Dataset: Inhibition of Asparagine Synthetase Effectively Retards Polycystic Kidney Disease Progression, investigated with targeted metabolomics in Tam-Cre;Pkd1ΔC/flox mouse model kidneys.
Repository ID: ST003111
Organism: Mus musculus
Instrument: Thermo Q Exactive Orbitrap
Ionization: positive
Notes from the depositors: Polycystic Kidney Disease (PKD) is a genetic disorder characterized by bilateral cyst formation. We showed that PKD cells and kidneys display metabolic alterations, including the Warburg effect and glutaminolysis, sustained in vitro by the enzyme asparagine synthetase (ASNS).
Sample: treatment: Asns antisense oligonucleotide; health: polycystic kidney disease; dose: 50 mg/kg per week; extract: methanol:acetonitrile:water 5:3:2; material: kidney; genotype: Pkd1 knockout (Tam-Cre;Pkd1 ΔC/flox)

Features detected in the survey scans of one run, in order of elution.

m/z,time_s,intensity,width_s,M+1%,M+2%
99.014,1,1.1e6,9,-,-
118.528,1,6.7e5,2,-,-
77.999,1,6.1e5,9,-,-
112.528,1,5.5e5,9,-,-
68.993,1,3.2e5,2,-,-
90.007,1,1.8e5,7,-,-
140.962,1,9.7e4,8,-,-
112.967,1,8.7e4,9,-,-
328.915,1,6.7e4,4,-,-
200.996,1,6.3e4,4,-,-
109.522,2,1.3e5,6,-,-
138.480,2,1.0e5,4,-,-
118.528,3,5.5e5,1,-,-
99.013,3,3.3e5,7,-,-
105.016,3,8.0e4,8,-,-
159.969,4,1.4e6,8,4,-
154.990,4,1.2e6,9,5,-
112.018,4,7.5e5,3,-,-
184.986,4,6.8e5,1,-,-
131.974,4,6.1e5,9,-,-
90.009,4,5.6e5,8,-,-
88.509,4,4.9e5,9,-,-
98.014,4,4.9e5,9,-,-
126.972,4,2.7e5,8,-,-
109.023,4,2.5e5,7,-,-
180.990,4,2.3e5,7,-,-
287.889,4,2.1e5,6,-,-
139.963,4,2.0e5,8,-,-
99.011,4,1.5e5,6,-,-
174.953,4,1.5e5,10,-,-
282.910,4,1.2e5,19,-,-
116.524,4,1.1e5,4,-,-
152.995,4,6.6e4,8,-,-
259.894,4,5.9e4,14,-,-
97.515,4,9.6e5,8,-,-
105.520,4,2.0e5,9,-,-
167.999,4,1.9e5,8,-,-
111.969,4,1.6e5,8,-,-
160.964,4,9.2e4,7,-,-
87.004,4,7.6e5,8,-,-
68.993,4,3.2e5,3,-,-
119.086,5,5.6e5,34,-,-
112.520,5,7.4e4,5,-,-
119.528,5,1.1e5,36,-,-
68.993,6,2.2e5,6,-,-
158.961,11,1.3e6,8,-,-
99.014,11,4.3e5,2,-,-
101.012,11,6.1e4,2,-,-
74.096,12,4.9e5,31,-,-
118.086,12,3.8e5,34,-,-
99.014,13,4.4e5,6,-,-
112.520,13,6.0e4,2,-,-
111.020,16,1.4e6,2,-,-
101.012,16,6.9e4,2,-,-
110.020,16,1.4e6,1,-,-
91.028,16,6.3e4,14,-,-
110.020,17,1.3e6,2,-,-
101.012,17,5.6e4,5,-,-
100.014,17,1.6e5,26,-,-
111.020,18,1.3e6,2,-,-
110.522,18,1.3e5,8,-,-
99.014,19,3.4e5,3,-,-
99.014,22,3.4e5,1,-,-
176.013,23,1.2e5,33,-,-
99.014,23,3.2e5,1,-,-
110.020,24,1.2e6,13,-,-
111.020,24,1.3e6,13,-,-
99.014,27,3.3e5,5,-,-
275.889,30,9.1e4,24,-,-
292.376,30,6.0e4,14,-,-
186.993,31,9.1e4,23,-,-
114.972,31,1.9e5,25,-,-
303.884,31,1.6e5,22,-,-
204.967,31,1.0e5,23,-,-
99.014,32,2.8e5,3,-,-
254.949,32,7.8e4,22,-,-
110.522,32,1.1e5,2,-,-
182.985,33,1.0e6,5,-,-
176.972,33,5.5e5,25,5,-
156.966,33,1.6e5,25,-,-
171.993,33,3.9e5,26,-,-
130.967,33,2.6e5,25,-,-
236.939,33,1.5e5,22,-,-
110.522,33,8.8e4,3,-,-
99.014,33,3.1e5,2,-,-
148.977,33,2.4e5,26,-,-
149.956,33,1.6e5,20,-,-
184.961,33,6.2e4,19,-,-
83.037,34,7.8e5,1,-,-
71.029,34,1.4e6,1,-,-
123.040,34,5.5e5,1,-,-
74.032,34,3.0e5,1,-,-
242.629,35,8.1e4,2,-,-
102.553,35,9.2e5,1,-,-
186.956,35,8.5e5,2,-,-
207.111,35,3.1e5,2,19,-
250.960,35,1.5e5,2,-,-
227.944,35,9.0e4,2,-,-
160.181,35,8.8e4,3,-,-
194.123,35,8.7e4,2,-,-
